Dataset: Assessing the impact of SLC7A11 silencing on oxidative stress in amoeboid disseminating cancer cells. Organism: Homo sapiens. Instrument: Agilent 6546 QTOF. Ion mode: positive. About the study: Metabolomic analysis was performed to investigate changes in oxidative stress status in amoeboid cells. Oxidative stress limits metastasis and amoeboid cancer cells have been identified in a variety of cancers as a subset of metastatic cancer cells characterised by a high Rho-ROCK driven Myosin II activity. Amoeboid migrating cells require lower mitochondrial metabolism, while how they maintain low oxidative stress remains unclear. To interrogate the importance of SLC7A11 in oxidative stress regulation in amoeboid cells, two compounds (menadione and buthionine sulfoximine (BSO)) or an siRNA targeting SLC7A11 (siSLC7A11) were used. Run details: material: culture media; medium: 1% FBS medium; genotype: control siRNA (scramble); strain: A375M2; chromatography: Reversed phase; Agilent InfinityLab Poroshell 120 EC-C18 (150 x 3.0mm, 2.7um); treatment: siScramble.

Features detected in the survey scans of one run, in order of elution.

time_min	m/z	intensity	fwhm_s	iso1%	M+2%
17.22	555.384	1.4e4	32	-	-
17.22	507.193	1.2e4	8	32	-
17.22	118.085	7.8e3	119	-	-
17.22	315.154	5.9e3	6	-	-
17.24	256.297	1.0e4	6	-	-
17.26	365.310	3.6e4	6	27	-
17.26	342.370	2.4e4	6	33	-
17.26	343.329	1.4e4	6	33	-
17.26	967.579	1.1e4	6	51	21
17.26	415.207	5.8e3	7	-	-
17.27	951.590	2.7e4	6	57	22
17.27	827.467	5.6e3	6	56	-
17.32	617.243	2.2e4	10	-	-
17.32	391.326	1.5e4	6	33	-
17.32	256.261	9.2e3	31	-	-
17.32	359.143	6.3e3	5	-	-
17.32	554.593	6.3e3	127	-	-
17.36	340.354	2.2e4	5	22	-
17.37	329.133	1.0e4	7	25	-
17.39	555.367	1.8e4	12	-	-
17.39	555.393	1.1e4	21	-	-
17.39	618.245	6.9e3	10	26	-
17.41	395.164	2.0e4	13	23	-
17.41	249.154	5.8e3	146	-	-
17.42	266.282	5.8e3	7	-	-
17.44	305.281	1.1e4	27	-	-
17.44	393.147	7.5e3	7	-	-
17.46	339.117	2.4e4	6	20	15
17.46	241.141	9.8e3	7	-	-
17.46	339.151	8.3e3	7	26	-
17.46	107.084	7.7e3	8	-	-
17.46	135.079	7.5e3	7	-	-
17.46	163.073	6.8e3	6	-	-
17.46	295.187	5.7e3	9	-	-
17.47	453.169	2.0e4	7	-	-
17.47	269.136	6.5e3	6	-	-
17.47	181.120	6.2e3	6	-	-
17.47	469.143	6.1e3	5	-	-
17.47	329.227	5.8e3	11	-	-
17.47	371.359	5.7e3	8	-	-
17.49	325.319	1.0e4	5	24	-
17.52	555.373	1.6e4	8	-	-
17.54	321.128	2.7e4	6	24	-
17.54	409.180	1.8e4	11	29	-
17.54	417.140	1.3e4	6	25	-
17.54	335.216	8.2e3	19	-	-
17.56	963.496	7.1e3	7	54	-
17.57	493.243	8.6e3	5	45	-
17.59	194.116	6.8e3	6	-	-
17.59	471.230	6.7e3	6	74	-
17.59	427.170	6.0e3	18	-	-
17.61	919.471	2.5e4	6	54	25
17.61	343.149	7.6e3	9	36	-
17.64	307.073	7.8e3	6	26	-
17.64	449.146	7.3e3	6	26	-
17.64	264.896	5.9e3	171	-	-
17.66	771.514	2.9e4	8	60	19
17.66	235.130	1.1e4	13	-	-
17.66	273.086	7.5e3	10	-	-
17.66	647.387	7.0e3	9	-	-
17.68	411.195	2.8e4	18	24	-
17.68	913.546	1.3e4	6	53	33
17.68	318.313	8.3e3	5	-	-
17.68	787.506	5.9e3	7	66	-
17.68	377.166	5.7e3	5	-	-
17.71	569.379	7.4e3	10	-	-
17.71	281.292	6.7e3	6	-	-
17.74	451.190	9.4e3	6	26	-
17.74	307.222	8.1e3	11	22	-
17.74	249.108	7.9e3	7	-	-
17.78	423.195	8.7e3	6	31	-
17.79	539.206	2.3e4	6	33	-
17.79	315.154	1.3e4	7	23	-
17.79	310.233	1.3e4	7	24	-
17.79	342.370	9.1e3	7	30	-
17.81	371.143	5.8e3	12	-	-
17.81	824.631	5.7e3	8	81	-
17.83	682.351	9.2e3	4	32	-
17.84	407.164	1.3e4	6	23	-
17.96	337.232	1.1e4	8	28	-
17.96	574.456	6.0e3	47	38	-
17.96	507.217	5.7e3	16	-	-
17.99	493.242	1.4e4	5	55	-
18.01	963.497	2.0e4	6	60	18
18.03	425.284	8.4e3	10	28	-
18.03	300.287	8.3e3	9	22	-
18.04	525.226	2.3e4	14	33	-
18.04	539.241	1.3e4	8	41	-
18.06	381.258	1.7e4	7	33	-
18.06	471.231	1.2e4	7	49	-
18.06	516.374	8.0e3	5	52	-
18.06	935.444	7.2e3	6	56	-
18.06	430.386	7.0e3	14	32	-
18.06	516.411	6.1e3	53	-	-
18.09	520.247	1.3e4	6	34	-
18.09	268.297	6.7e3	7	-	-
18.11	451.169	1.2e4	5	24	21
18.13	555.388	1.7e4	42	33	-
18.14	580.336	8.6e3	5	-	-
18.16	495.216	3.1e4	7	26	10
18.16	303.153	1.1e4	9	28	-
18.16	337.159	9.2e3	14	-	-
18.19	601.249	2.2e4	6	37	10
18.19	283.261	1.7e4	6	27	-
18.21	104.106	6.3e3	67	-	-
18.23	121.027	9.3e3	8	-	-
18.23	303.060	6.6e3	8	-	-
18.24	167.069	2.7e4	7	14	-
18.24	337.102	1.8e4	7	28	-
18.24	853.511	1.7e4	6	59	23
18.24	147.079	1.3e4	5	-	-
18.24	729.383	8.1e3	6	48	-
18.24	783.563	8.0e3	36	-	-
18.24	149.058	7.2e3	7	-	-
18.24	523.210	6.5e3	8	32	-
18.26	839.281	1.2e4	7	51	32
18.28	323.157	2.1e4	6	23	-
18.28	282.277	1.4e4	32	-	-
18.28	339.175	1.4e4	16	-	-
18.29	429.237	3.2e4	63	29	14
18.29	599.233	8.4e3	6	37	-
18.31	944.658	7.2e3	75	-	-
18.33	407.164	1.1e4	6	33	-
18.33	221.115	5.9e3	7	-	-
18.34	277.177	5.5e3	11	-	-
18.36	312.360	3.7e4	5	24	-
18.36	805.543	8.3e3	49	-	-
18.36	251.235	5.8e3	34	-	-
18.39	372.362	1.4e4	50	30	-
18.39	389.169	6.9e3	7	28	-
18.39	365.190	6.6e3	7	34	41
18.39	927.724	5.6e3	7	56	-
18.41	428.370	4.0e4	6	28	-
18.41	309.202	7.6e3	6	-	-
18.41	309.277	6.1e3	5	-	-
18.43	423.195	2.3e4	10	24	9
18.43	804.540	2.1e4	54	-	-
18.43	1051.854	6.0e3	11	-	-
18.44	372.344	2.4e4	6	25	-
18.46	415.269	1.7e4	65	16	-
18.46	653.355	7.6e3	7	-	-
18.48	929.669	3.3e4	69	30	12
18.48	393.342	1.4e4	6	-	-
18.48	391.281	1.2e4	62	-	-
18.48	943.654	1.2e4	76	-	-
18.48	371.360	8.2e3	6	-	-
18.49	803.537	3.8e4	55	-	-
18.49	397.159	5.8e3	6	-	-
18.53	186.220	2.1e4	5	19	-
18.53	429.254	5.7e3	24	37	-
18.54	609.331	2.1e4	6	39	-
18.54	103.954	1.0e4	166	-	-
18.58	339.248	6.5e3	6	-	-
18.59	1052.859	6.2e3	6	-	-
18.61	353.132	1.5e4	5	19	-
18.61	1070.783	6.4e3	27	-	-
18.63	808.575	5.6e3	49	-	-
18.66	209.152	1.0e4	8	-	-
18.66	226.949	1.0e4	118	-	-
18.68	416.370	9.8e3	5	36	-
18.73	549.233	3.7e4	5	32	8
18.76	358.347	5.7e3	34	-	-
18.78	381.143	7.1e3	7	-	-
18.78	305.206	5.8e3	20	-	-
18.79	555.368	3.4e4	72	29	-
18.79	1084.768	6.5e3	27	-	-
18.83	301.138	1.1e4	51	-	-
18.83	879.513	8.1e3	5	57	-
18.83	556.383	7.5e3	80	-	-
18.84	149.022	2.9e4	49	11	-
18.84	323.121	2.4e4	6	-	-
18.84	365.112	2.4e4	5	25	-
18.84	340.391	6.0e3	4	-	-
18.86	1051.852	1.0e4	9	-	-
18.86	397.138	6.3e3	5	-	-
18.86	581.252	5.9e3	7	43	-
18.88	413.190	2.3e4	6	28	-
18.91	147.079	1.7e4	7	-	-
18.91	547.248	6.2e3	6	-	-
18.91	481.400	5.6e3	6	-	-
18.93	885.516	3.4e4	6	64	26
18.93	347.180	1.2e4	8	24	-
18.93	119.085	6.6e3	6	-	-
18.93	761.388	5.9e3	6	-	-
18.96	498.303	7.1e3	7	-	-
18.96	369.381	7.1e3	16	-	-
18.96	333.313	6.7e3	47	-	-
18.98	388.377	8.3e3	15	-	-
18.98	457.150	5.8e3	6	-	-
18.99	475.321	1.5e4	9	40	-
19.03	311.292	1.7e4	7	-	-
19.03	556.452	1.1e4	6	42	-
19.03	437.211	5.5e3	11	-	-
19.04	431.295	3.4e4	8	31	7
19.04	312.295	5.9e3	4	-	-
19.06	1051.854	1.3e4	7	69	-
19.06	200.199	5.9e3	7	-	-
19.09	354.406	8.0e3	6	-	-
19.09	329.213	6.2e3	12	-	-
19.11	299.217	2.4e4	8	17	-
19.13	428.371	7.1e3	7	-	-
19.14	439.227	1.0e4	11	41	-
19.16	312.360	3.9e4	7	24	-
19.16	351.175	1.2e4	16	22	-
19.18	1051.855	1.3e4	6	-	-
19.21	289.152	3.5e4	7	17	-
19.21	465.242	5.9e3	6	-	-
19.24	1083.791	8.8e3	8	-	-
19.24	116.088	7.8e3	95	-	-
19.24	497.218	6.4e3	5	-	-
19.26	641.310	1.7e4	16	33	-
19.26	556.379	1.1e4	32	-	-
19.28	345.165	1.4e4	7	23	-
19.28	451.226	1.2e4	7	25	-
19.28	556.387	1.0e4	13	-	-
19.29	431.312	1.2e4	7	35	-
19.29	444.401	6.1e3	6	-	-
19.31	241.120	1.8e4	6	17	-
19.31	273.146	1.5e4	5	-	-
19.33	351.133	2.3e4	6	32	-
19.33	243.134	1.8e4	7	-	-
19.33	213.126	1.6e4	6	-	-
19.33	865.534	1.1e4	6	68	40
19.33	305.172	8.5e3	13	-	-
19.33	157.100	6.0e3	5	-	-
19.34	517.412	7.4e3	25	-	-
19.38	143.084	1.1e4	9	-	-
19.38	219.173	6.4e3	7	-	-
19.38	413.191	5.5e3	18	-	-
19.39	199.110	1.1e4	6	-	-
19.41	227.105	1.0e4	5	-	-
19.41	445.310	6.9e3	13	-	-
19.41	435.196	6.1e3	6	-	-
19.44	415.205	6.6e3	10	40	-
19.44	570.376	6.2e3	20	-	-
19.46	584.483	1.0e4	6	60	-
19.46	415.208	6.1e3	13	44	-
19.46	419.201	5.5e3	11	-	-
19.48	564.333	7.1e3	15	-	-
19.49	249.183	1.6e4	7	-	-
19.49	493.237	1.4e4	8	-	-
19.49	189.126	1.2e4	7	-	-
19.51	567.274	2.4e4	7	40	-
19.51	533.409	5.7e3	24	37	-
19.53	352.243	1.9e4	6	27	-
19.53	866.645	6.2e3	6	55	-
19.54	318.238	5.6e3	13	-	-
19.56	465.243	1.9e4	7	32	-
19.58	677.476	7.0e3	27	44	-
19.59	471.289	7.7e3	10	-	-
19.59	481.260	6.2e3	4	-	-
19.59	577.200	5.8e3	4	-	-
19.59	236.135	5.6e3	5	-	-
19.61	340.391	3.2e4	6	25	-
19.61	161.095	3.2e4	7	17	-
19.61	294.204	3.0e4	7	21	-
19.61	203.105	2.4e4	7	17	-
19.61	315.133	2.2e4	7	23	-
19.61	235.131	2.0e4	7	-	-
19.61	277.177	1.8e4	8	25	-
19.61	813.561	1.5e4	8	45	22
19.61	575.330	1.1e4	7	37	40
19.61	179.105	1.1e4	6	-	-
19.61	322.235	9.5e3	7	-	-
19.63	435.196	1.0e4	6	-	-
19.63	685.439	7.2e3	9	-	-
19.64	607.239	1.9e4	6	40	-
19.64	321.238	5.7e3	51	-	-
19.64	1070.812	5.6e3	8	-	-
19.68	460.412	7.0e3	6	-	-
19.71	541.400	7.2e3	8	-	-
19.71	451.227	7.1e3	15	-	-
19.73	1051.855	1.0e4	14	-	-
19.74	757.465	7.3e3	7	-	-
19.74	590.427	5.7e3	23	-	-
19.76	479.258	1.5e4	6	32	-
19.78	399.234	1.3e4	5	-	-
19.78	416.261	1.1e4	5	-	-
19.78	437.190	1.1e4	6	-	-
19.79	497.211	1.1e4	6	-	-
19.79	713.439	1.1e4	6	42	-
19.79	458.282	7.0e3	6	-	-
19.81	484.250	4.0e4	5	26	-
19.81	505.179	2.8e4	5	31	11
19.81	395.203	2.1e4	6	27	-
19.81	1019.602	1.7e4	6	57	-
19.81	526.272	1.5e4	5	-	-
19.81	512.282	8.5e3	5	-	-
19.81	467.224	8.1e3	5	-	-
19.81	225.110	8.0e3	5	-	-
19.81	565.294	6.8e3	6	-	-
19.83	365.133	2.2e4	11	-	-
19.83	281.221	5.6e3	8	-	-
19.84	669.415	1.5e4	6	-	-
19.84	565.228	9.8e3	8	44	-
19.84	665.445	5.7e3	8	-	-
19.86	519.409	1.4e4	4	31	-
19.86	480.401	8.2e3	5	-	-
19.88	669.413	1.0e4	7	-	-
19.89	625.388	1.6e4	6	44	-
19.89	399.247	1.4e4	6	-	-
19.89	593.288	1.1e4	6	40	-
19.89	935.631	6.3e3	5	-	-
19.91	475.227	2.0e4	7	41	-
19.91	445.252	1.2e4	6	28	-
19.93	529.424	1.3e4	5	-	-
